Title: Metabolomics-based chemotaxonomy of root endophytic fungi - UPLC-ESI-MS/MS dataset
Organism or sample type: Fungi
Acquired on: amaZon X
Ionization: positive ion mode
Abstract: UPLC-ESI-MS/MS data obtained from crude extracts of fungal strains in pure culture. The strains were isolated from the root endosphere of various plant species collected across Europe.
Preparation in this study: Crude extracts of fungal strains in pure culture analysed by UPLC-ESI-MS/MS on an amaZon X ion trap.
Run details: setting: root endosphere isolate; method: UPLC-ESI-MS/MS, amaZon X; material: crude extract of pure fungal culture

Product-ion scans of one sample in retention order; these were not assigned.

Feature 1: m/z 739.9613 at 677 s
BEGIN PEAKS
312.301=991
376.147=6274
418.209=1689
473.007=6211
480.811=1591
481.170=4561
499.019=6318
539.553=2581
576.428=2323
610.271=739
639.272=2427
640.237=10000
641.334=1198
681.428=2100
694.166=3782
706.335=2125
721.333=852
723.492=1472
END PEAKS

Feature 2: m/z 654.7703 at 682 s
BEGIN PEAKS
186.085=765
196.131=10000
197.148=1447
200.168=606
210.140=6816
211.139=820
214.148=5044
215.134=523
228.142=3647
427.240=1285
441.273=2532
442.345=526
445.134=668
527.327=967
541.272=4512
542.297=1423
626.372=2502
627.271=466
END PEAKS

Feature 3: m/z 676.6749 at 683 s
BEGIN PEAKS
218.105=1006
232.087=465
236.094=412
336.137=8667
337.149=1797
350.186=4907
351.164=804
354.170=964
368.215=840
449.226=1532
463.271=2905
464.274=533
549.283=5405
550.300=1281
551.288=399
563.271=10000
564.261=3123
565.306=425
END PEAKS

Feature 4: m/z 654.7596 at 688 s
BEGIN PEAKS
186.151=670
196.139=9146
197.131=941
200.063=703
210.144=10000
211.177=1377
214.097=6211
215.121=1120
228.113=2632
427.261=1705
428.271=580
441.268=3643
442.286=653
527.272=3179
528.312=967
541.281=3933
542.289=1693
626.364=2367
END PEAKS

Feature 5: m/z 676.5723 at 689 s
BEGIN PEAKS
218.107=934
232.096=814
236.178=318
336.158=8970
337.190=1694
350.178=4375
351.184=591
354.177=1019
368.157=577
449.252=1190
450.255=372
463.258=3237
464.268=853
549.271=4736
550.305=1005
563.282=10000
564.286=2211
565.250=324
END PEAKS

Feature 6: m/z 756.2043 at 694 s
BEGIN PEAKS
413.147=1541
441.116=1014
481.074=2070
495.077=2539
496.132=1935
497.119=2688
513.188=1637
515.134=822
538.272=1608
575.398=1571
595.084=1049
654.321=10000
655.384=1389
656.273=938
708.293=2258
710.377=2673
711.055=723
711.352=1522
END PEAKS

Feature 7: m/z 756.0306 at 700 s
BEGIN PEAKS
360.084=1031
371.115=1063
474.117=1671
481.193=983
483.147=1655
495.274=2371
497.089=5098
498.153=1749
513.199=2411
514.236=1129
531.584=1808
654.355=10000
655.175=2861
656.341=1300
679.967=1545
708.147=1819
710.204=1429
711.154=1252
END PEAKS

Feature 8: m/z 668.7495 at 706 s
BEGIN PEAKS
196.154=2322
197.117=340
200.190=480
210.120=10000
211.136=997
214.143=1744
228.103=3879
229.108=391
328.157=323
441.287=1309
455.281=1016
459.223=444
541.298=2417
542.258=643
555.279=1315
556.340=356
640.358=1030
641.372=360
END PEAKS

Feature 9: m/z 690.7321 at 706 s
BEGIN PEAKS
210.155=364
232.101=746
336.133=4275
337.120=649
350.164=8857
351.195=1449
352.244=391
354.140=742
368.186=887
463.291=3030
464.321=898
477.292=1819
478.301=356
563.290=10000
564.253=2703
565.305=487
577.290=5273
578.293=1185
END PEAKS

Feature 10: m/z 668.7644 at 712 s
BEGIN PEAKS
196.098=2000
200.097=573
210.146=10000
211.140=1011
214.102=1210
228.118=2988
229.183=371
441.225=1708
455.239=1020
541.275=3442
542.319=626
555.238=773
556.377=332
640.359=1388
641.236=370
END PEAKS

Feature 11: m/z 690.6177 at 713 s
BEGIN PEAKS
218.116=1025
232.154=1775
250.158=558
336.189=4983
337.173=717
350.163=10000
351.177=2109
354.160=560
368.164=1063
463.228=2925
464.225=536
477.299=1217
481.313=458
563.281=8145
564.281=1893
565.207=381
577.278=5298
578.276=1174
END PEAKS

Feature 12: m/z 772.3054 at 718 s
BEGIN PEAKS
375.334=5127
495.960=2766
497.148=8716
511.319=5635
517.189=4905
519.397=3499
529.198=10000
540.652=3069
542.728=2803
549.719=2825
553.465=2715
594.678=3267
594.998=3125
669.353=3062
671.307=5522
725.092=2629
727.305=3298
730.787=2803
END PEAKS

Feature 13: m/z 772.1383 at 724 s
BEGIN PEAKS
301.178=10000
312.178=3850
352.136=5195
387.178=5381
399.084=5068
441.928=3779
497.132=5029
518.147=4309
529.306=6016
560.866=4524
594.915=5244
595.493=3958
628.459=3997
666.808=5308
668.495=4382
670.425=4172
724.336=3601
752.341=3479
END PEAKS

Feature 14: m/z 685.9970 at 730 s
BEGIN PEAKS
668.395=10000
669.331=4368
670.362=774
END PEAKS

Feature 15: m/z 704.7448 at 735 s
BEGIN PEAKS
232.121=1133
250.059=339
350.173=9966
351.168=1686
352.180=421
368.180=847
477.300=2827
478.300=688
577.280=10000
578.269=2505
579.317=361
END PEAKS

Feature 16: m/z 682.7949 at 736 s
BEGIN PEAKS
200.168=511
210.127=10000
211.122=759
228.121=4373
229.102=392
328.134=369
427.329=567
455.285=2220
456.269=326
473.026=345
473.294=302
555.289=3970
556.269=1401
654.344=840
655.344=417
END PEAKS

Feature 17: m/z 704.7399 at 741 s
BEGIN PEAKS
232.104=1569
250.087=324
350.169=10000
351.193=2120
352.143=465
368.182=1461
369.172=312
477.260=2588
478.253=691
577.307=9653
578.274=2893
579.261=331
END PEAKS

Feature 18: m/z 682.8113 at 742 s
BEGIN PEAKS
200.068=542
210.121=10000
211.107=958
228.137=3276
328.152=646
455.285=1420
555.283=3699
556.271=1196
654.168=344
654.395=566
END PEAKS

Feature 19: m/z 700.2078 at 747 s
BEGIN PEAKS
682.430=10000
683.326=4148
684.379=611
END PEAKS

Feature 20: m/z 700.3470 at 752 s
BEGIN PEAKS
682.429=10000
683.377=4543
684.357=990
END PEAKS

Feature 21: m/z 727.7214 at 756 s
BEGIN PEAKS
210.136=2286
228.117=856
435.301=1382
436.324=367
453.325=1157
455.242=376
555.296=519
682.403=10000
683.346=2827
707.468=496
END PEAKS

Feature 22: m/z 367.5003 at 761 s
BEGIN PEAKS
169.078=1508
171.065=2103
183.104=1859
197.079=2062
211.085=1339
223.114=1273
225.161=1715
227.182=6943
228.146=2188
239.127=10000
240.121=1906
253.175=2341
293.164=3909
294.247=1660
321.223=2627
322.245=1503
331.177=2332
349.220=4663
END PEAKS

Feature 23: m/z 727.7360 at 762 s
BEGIN PEAKS
210.125=1816
211.116=316
228.111=600
435.318=1056
453.356=414
455.253=502
456.250=374
555.281=703
682.373=10000
683.384=3042
684.369=426
695.384=344
END PEAKS

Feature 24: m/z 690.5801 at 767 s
BEGIN PEAKS
210.148=706
218.076=580
232.105=1595
336.146=4006
337.213=703
350.182=8691
351.203=1907
368.202=1486
463.260=3032
464.256=595
477.288=1187
563.270=10000
564.235=1934
565.310=524
577.259=5205
578.297=1582
682.384=3933
683.361=1242
END PEAKS

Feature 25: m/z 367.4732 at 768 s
BEGIN PEAKS
169.034=2008
183.113=3420
197.032=1321
223.058=2668
225.104=4287
227.131=3838
228.244=1775
237.135=3489
239.160=10000
253.225=3547
259.154=1564
267.287=1222
293.200=9434
321.201=2600
322.225=1704
331.178=4521
349.224=6885
350.190=3684
END PEAKS

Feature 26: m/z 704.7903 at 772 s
BEGIN PEAKS
232.117=1696
250.091=389
350.176=9893
351.204=2036
352.227=341
364.168=354
368.195=1309
477.271=2377
478.247=848
577.295=10000
578.286=2783
579.329=469
END PEAKS

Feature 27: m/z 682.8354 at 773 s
BEGIN PEAKS
200.054=408
210.133=10000
211.120=948
228.115=3269
455.245=1528
555.285=2659
556.328=1350
654.397=677
677.344=538
END PEAKS

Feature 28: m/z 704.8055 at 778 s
BEGIN PEAKS
232.097=1879
233.067=479
250.120=511
350.165=9365
351.158=1985
352.103=334
368.168=1172
477.277=2766
478.256=625
577.294=10000
578.297=2159
579.277=479
END PEAKS

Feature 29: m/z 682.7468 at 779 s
BEGIN PEAKS
200.157=834
210.133=10000
211.120=1725
228.144=3613
229.116=498
328.158=684
455.247=1428
555.268=2734
556.309=905
654.356=757
677.288=870
END PEAKS

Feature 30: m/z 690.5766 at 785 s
BEGIN PEAKS
218.130=922
232.103=1869
233.094=414
250.121=435
336.168=4915
337.169=1155
350.161=10000
351.176=2103
368.155=1054
463.260=3416
464.264=690
477.266=1746
478.311=737
563.290=9263
564.241=2264
565.283=634
577.264=4614
578.304=1456
END PEAKS

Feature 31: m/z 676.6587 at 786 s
BEGIN PEAKS
218.154=799
232.145=828
236.096=465
336.173=7129
337.175=1545
350.171=4534
351.148=1035
354.162=913
368.166=734
449.263=1676
450.221=349
463.266=3037
464.187=401
549.286=4993
550.252=1146
563.302=10000
564.292=2327
565.289=318
END PEAKS

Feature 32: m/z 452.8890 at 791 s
BEGIN PEAKS
172.206=664
184.212=822
310.360=1238
311.368=311
312.352=10000
313.382=2177
END PEAKS

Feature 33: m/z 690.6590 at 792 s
BEGIN PEAKS
210.146=385
218.133=561
232.122=1212
233.086=322
250.109=665
336.155=4495
337.183=878
350.156=8838
351.211=2048
354.116=307
368.214=1125
463.246=2615
464.279=500
477.274=1471
563.301=10000
564.289=2854
577.273=5405
578.325=1238
END PEAKS

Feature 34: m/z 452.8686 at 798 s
BEGIN PEAKS
301.113=307
310.329=1132
312.368=10000
436.310=635
END PEAKS

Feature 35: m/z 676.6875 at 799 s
BEGIN PEAKS
218.094=1261
232.102=647
236.099=363
336.143=8320
337.144=1160
350.185=4431
351.154=685
354.201=970
368.133=538
449.204=1198
463.265=3325
464.252=845
549.270=3896
550.267=1009
563.279=10000
564.272=2411
565.335=532
632.269=360
END PEAKS

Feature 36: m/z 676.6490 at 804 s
BEGIN PEAKS
218.070=1368
232.108=620
236.008=344
336.167=9277
337.154=1653
338.165=385
350.148=4409
351.146=759
354.128=630
368.171=312
449.243=1249
463.285=2996
464.225=591
549.248=4592
550.219=787
563.274=10000
564.254=2118
565.340=463
END PEAKS

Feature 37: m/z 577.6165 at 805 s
BEGIN PEAKS
210.144=1400
232.123=3301
251.115=524
271.147=317
296.276=333
314.110=366
321.232=720
324.209=330
349.178=3569
350.145=613
365.107=985
417.299=453
433.242=337
463.276=10000
464.256=2152
492.180=318
558.403=432
561.365=399
END PEAKS

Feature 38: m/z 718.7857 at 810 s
BEGIN PEAKS
232.107=1426
246.143=919
264.092=307
350.179=3516
351.208=710
364.182=8579
365.222=1621
366.149=410
368.192=519
382.199=982
477.275=933
478.292=322
491.327=1930
492.330=553
591.305=10000
592.284=3220
593.311=512
END PEAKS

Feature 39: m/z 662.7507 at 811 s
BEGIN PEAKS
218.096=1106
336.140=9180
337.149=1483
354.106=623
380.317=648
381.276=391
449.224=2466
450.238=809
549.252=10000
550.254=2600
551.250=522
END PEAKS

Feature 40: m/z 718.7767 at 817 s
BEGIN PEAKS
232.121=854
246.114=950
350.184=3782
351.175=632
364.200=7524
365.157=1461
368.195=429
382.233=869
477.296=1166
491.298=2067
492.301=436
591.300=10000
592.303=2913
699.493=380
END PEAKS

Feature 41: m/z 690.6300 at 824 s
BEGIN PEAKS
210.132=418
218.162=401
232.148=2333
250.092=522
336.143=4937
337.137=1050
350.172=10000
351.190=2323
352.186=618
354.176=458
368.204=1544
463.235=2260
464.282=1036
477.262=1465
563.269=9614
564.307=2439
577.263=4946
578.355=978
END PEAKS

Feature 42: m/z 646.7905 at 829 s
BEGIN PEAKS
296.335=645
314.326=319
350.199=1296
352.238=749
376.180=667
380.295=1724
381.321=423
398.390=353
600.513=376
610.463=499
611.508=372
628.458=10000
629.497=4216
630.459=1205
END PEAKS

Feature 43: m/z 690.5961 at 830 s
BEGIN PEAKS
232.097=1587
233.205=374
250.077=427
336.131=3933
337.151=665
350.169=10000
351.186=1821
352.172=382
354.129=516
368.140=894
463.230=2620
464.208=411
477.253=1285
563.277=8584
564.273=1298
565.309=488
577.280=5332
578.289=1277
END PEAKS

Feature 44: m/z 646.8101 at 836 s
BEGIN PEAKS
336.219=461
350.181=1644
352.345=439
376.198=492
380.335=1610
381.368=545
435.254=347
600.385=508
603.238=1234
604.330=537
610.491=436
612.395=687
619.372=345
628.514=10000
629.478=3899
630.398=2112
END PEAKS

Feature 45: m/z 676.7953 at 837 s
BEGIN PEAKS
218.102=1688
232.080=1102
236.130=424
336.167=8184
337.165=1995
350.166=4009
351.124=1187
354.175=837
368.171=471
449.209=1124
450.354=320
463.220=3315
464.244=754
549.272=4795
550.227=1023
563.300=10000
564.294=2681
565.240=412
END PEAKS

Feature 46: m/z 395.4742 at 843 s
BEGIN PEAKS
199.080=923
241.188=881
251.179=2903
253.196=759
269.165=3638
270.163=1151
271.153=1172
283.238=811
293.189=4448
294.194=1223
297.260=837
307.262=2164
311.195=10000
312.204=2021
325.227=1812
335.282=966
377.272=9517
378.264=2430
END PEAKS

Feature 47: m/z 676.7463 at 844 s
BEGIN PEAKS
218.113=1138
232.136=756
236.135=544
336.151=7495
337.143=1876
350.181=4929
351.170=739
352.108=359
354.152=888
449.237=1921
450.251=422
463.240=3931
464.246=654
549.281=4290
550.277=884
563.295=10000
564.266=2494
565.321=491
END PEAKS

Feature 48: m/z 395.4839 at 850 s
BEGIN PEAKS
223.156=726
237.115=648
251.157=3577
253.187=859
269.194=3269
271.145=826
283.201=888
293.183=4839
294.222=890
307.175=2452
311.208=10000
312.217=1824
325.209=1702
335.206=1218
336.198=648
337.258=652
377.283=9131
378.276=3176
END PEAKS

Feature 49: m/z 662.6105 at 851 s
BEGIN PEAKS
218.104=1476
236.146=310
336.150=8589
337.161=1846
354.139=964
449.271=2576
450.271=712
549.270=10000
550.247=2411
551.318=389
644.401=432
END PEAKS

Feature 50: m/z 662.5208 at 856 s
BEGIN PEAKS
218.108=1487
236.094=346
336.157=8647
337.168=1709
354.128=1135
366.201=1005
449.256=2651
450.196=759
549.271=10000
550.282=1753
608.460=591
644.456=2262
645.461=638
660.349=354
END PEAKS

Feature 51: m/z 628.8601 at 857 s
BEGIN PEAKS
295.303=319
295.975=343
296.290=9800
297.344=2876
298.332=459
314.348=10000
315.321=1816
415.192=394
422.203=353
536.969=303
592.619=1346
593.373=553
596.383=372
610.501=4094
611.204=357
611.546=1042
612.386=1009
END PEAKS

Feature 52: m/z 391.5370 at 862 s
BEGIN PEAKS
113.096=712
148.993=10000
150.005=781
166.966=2213
260.047=408
260.948=308
279.063=2834
280.098=303
END PEAKS

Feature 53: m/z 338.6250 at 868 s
BEGIN PEAKS
109.147=692
111.135=850
121.135=719
123.138=729
135.114=1223
149.130=1270
163.149=975
177.210=752
191.214=801
205.192=555
219.187=590
247.221=549
268.284=553
282.304=746
303.292=10000
304.268=2161
321.262=9473
322.285=2146
END PEAKS

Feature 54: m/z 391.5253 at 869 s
BEGIN PEAKS
113.105=637
148.988=10000
149.988=579
166.973=2136
260.295=305
265.145=418
267.127=328
268.120=1211
269.194=359
278.281=331
279.081=3306
335.206=326
381.095=399
END PEAKS

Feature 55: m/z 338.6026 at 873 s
BEGIN PEAKS
107.119=729
111.103=558
121.156=1115
123.148=586
135.134=1104
149.111=1285
163.161=1285
177.138=1196
191.212=1060
198.099=544
209.211=600
247.205=562
254.292=781
282.350=594
303.310=10000
304.301=3201
321.305=9976
322.276=2462
END PEAKS

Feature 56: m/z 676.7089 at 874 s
BEGIN PEAKS
218.114=1065
232.112=930
336.153=7583
337.135=1764
338.120=385
350.166=4502
351.199=836
354.169=818
368.185=604
449.264=1283
450.223=429
463.256=2612
464.259=553
549.263=5317
550.280=1033
563.296=10000
564.299=2559
565.282=683
END PEAKS

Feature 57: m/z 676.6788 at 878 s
BEGIN PEAKS
218.111=1421
232.129=533
336.145=8501
337.145=2263
338.219=613
350.180=4282
351.189=865
354.160=1158
368.168=548
449.238=1709
463.229=3027
464.197=767
549.306=4514
550.267=1400
563.271=10000
564.274=1921
565.260=371
END PEAKS

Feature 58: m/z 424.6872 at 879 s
BEGIN PEAKS
268.109=771
270.156=301
286.062=316
294.091=553
296.355=1075
297.247=317
311.162=302
312.152=1113
338.306=409
350.333=1169
351.349=466
360.300=429
378.358=580
396.445=377
405.421=406
406.372=10000
407.343=3662
408.277=1846
END PEAKS

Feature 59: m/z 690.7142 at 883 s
BEGIN PEAKS
218.126=467
232.118=1212
336.158=4473
337.173=883
350.169=9580
351.162=2019
354.146=544
368.136=849
463.251=2810
464.262=563
477.246=1263
563.265=10000
564.309=2220
565.212=328
577.292=4868
578.306=1156
579.238=379
END PEAKS

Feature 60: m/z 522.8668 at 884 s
BEGIN PEAKS
270.302=7944
271.258=1395
272.275=378
296.266=916
297.317=560
298.339=10000
299.247=1609
299.365=556
300.327=470
322.181=448
323.397=384
349.336=367
365.047=366
464.556=306
476.353=419
504.448=516
506.473=319
END PEAKS

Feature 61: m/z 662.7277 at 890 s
BEGIN PEAKS
218.122=1289
236.063=309
336.106=8857
337.109=1544
338.163=349
354.153=816
449.250=2766
450.232=635
489.354=355
549.254=10000
550.263=2212
551.312=482
END PEAKS

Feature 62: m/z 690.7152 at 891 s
BEGIN PEAKS
218.109=722
232.108=1422
336.170=4048
337.116=1048
338.263=365
350.155=8711
351.121=1271
352.179=508
354.139=495
368.192=1213
463.262=2410
464.270=376
477.265=1188
563.259=10000
564.251=2566
565.265=374
577.232=4805
578.263=1190
END PEAKS

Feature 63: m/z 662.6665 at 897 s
BEGIN PEAKS
218.108=1157
236.131=443
322.178=312
336.129=8789
337.116=1595
354.132=731
355.143=350
449.243=2874
450.256=623
467.247=368
549.273=10000
550.271=2295
551.257=816
644.356=396
END PEAKS

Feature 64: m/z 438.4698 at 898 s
BEGIN PEAKS
125.133=1992
142.030=3022
159.994=4690
186.057=5356
200.004=2140
239.045=1582
240.109=1552
296.354=5776
365.184=1479
374.233=2327
392.293=8999
393.302=3584
394.332=3477
410.356=10000
411.311=1451
420.266=7837
421.142=3953
421.436=1710
END PEAKS

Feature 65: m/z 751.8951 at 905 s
BEGIN PEAKS
221.154=791
223.153=1495
225.081=984
237.175=823
239.182=1672
259.150=825
275.107=923
347.306=1257
349.203=1904
351.209=1070
365.225=3931
366.251=922
367.251=10000
368.228=2173
369.223=1080
385.322=1057
733.493=4570
734.514=1588
END PEAKS

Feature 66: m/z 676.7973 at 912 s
BEGIN PEAKS
218.078=1122
232.120=601
336.156=7935
337.189=1658
350.176=3843
351.146=746
354.173=979
368.135=439
449.238=1744
450.274=410
463.234=2379
464.222=462
481.238=329
549.262=4419
550.305=840
563.288=10000
564.324=2076
565.293=571
END PEAKS

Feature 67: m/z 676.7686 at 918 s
BEGIN PEAKS
218.105=1088
232.121=732
250.142=471
336.150=8511
337.186=1226
350.177=4734
351.194=1008
354.147=916
355.147=362
368.143=601
449.263=1410
463.251=2705
464.304=629
549.290=4426
550.251=997
563.261=10000
564.236=2292
565.287=393
END PEAKS

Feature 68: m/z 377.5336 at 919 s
BEGIN PEAKS
157.127=5537
159.102=6997
171.090=5933
183.086=1119
185.102=1755
195.089=1083
197.151=2605
209.115=1213
211.125=2034
223.119=2280
237.144=1459
249.131=5938
250.110=2407
251.166=10000
252.152=2437
253.158=3389
293.148=4043
307.145=1102
END PEAKS

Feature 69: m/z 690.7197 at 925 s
BEGIN PEAKS
218.136=562
232.104=1985
250.154=388
336.140=5703
337.176=812
350.170=9023
351.182=2106
354.133=889
368.205=1099
463.238=2656
464.278=557
477.249=1709
563.259=10000
564.244=2411
565.347=540
577.279=5659
578.291=1343
579.320=425
END PEAKS

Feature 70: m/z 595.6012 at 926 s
BEGIN PEAKS
255.139=3074
256.210=493
271.100=1953
313.134=10000
314.152=1558
317.162=381
509.378=488
577.360=542
END PEAKS

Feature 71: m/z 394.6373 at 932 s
BEGIN PEAKS
134.096=10000
135.111=1171
282.230=483
322.256=2668
323.204=3589
324.243=789
END PEAKS

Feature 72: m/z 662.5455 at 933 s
BEGIN PEAKS
218.084=1467
336.170=10000
337.196=1425
354.168=1283
405.179=2233
406.213=670
449.220=3040
450.215=576
489.349=7959
490.354=2896
491.332=471
549.244=8511
550.224=2097
551.265=466
END PEAKS

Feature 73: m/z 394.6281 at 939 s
BEGIN PEAKS
134.105=10000
135.084=1104
211.165=547
267.131=779
268.163=2993
269.177=1148
282.224=630
309.205=677
322.223=2629
323.237=4683
324.218=613
335.243=477
336.241=362
END PEAKS

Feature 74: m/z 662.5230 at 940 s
BEGIN PEAKS
218.098=989
336.137=9448
337.158=1614
338.121=370
354.153=962
405.202=519
449.219=3269
450.235=755
489.379=836
495.220=322
549.260=10000
550.263=1986
551.282=1282
607.309=597
END PEAKS
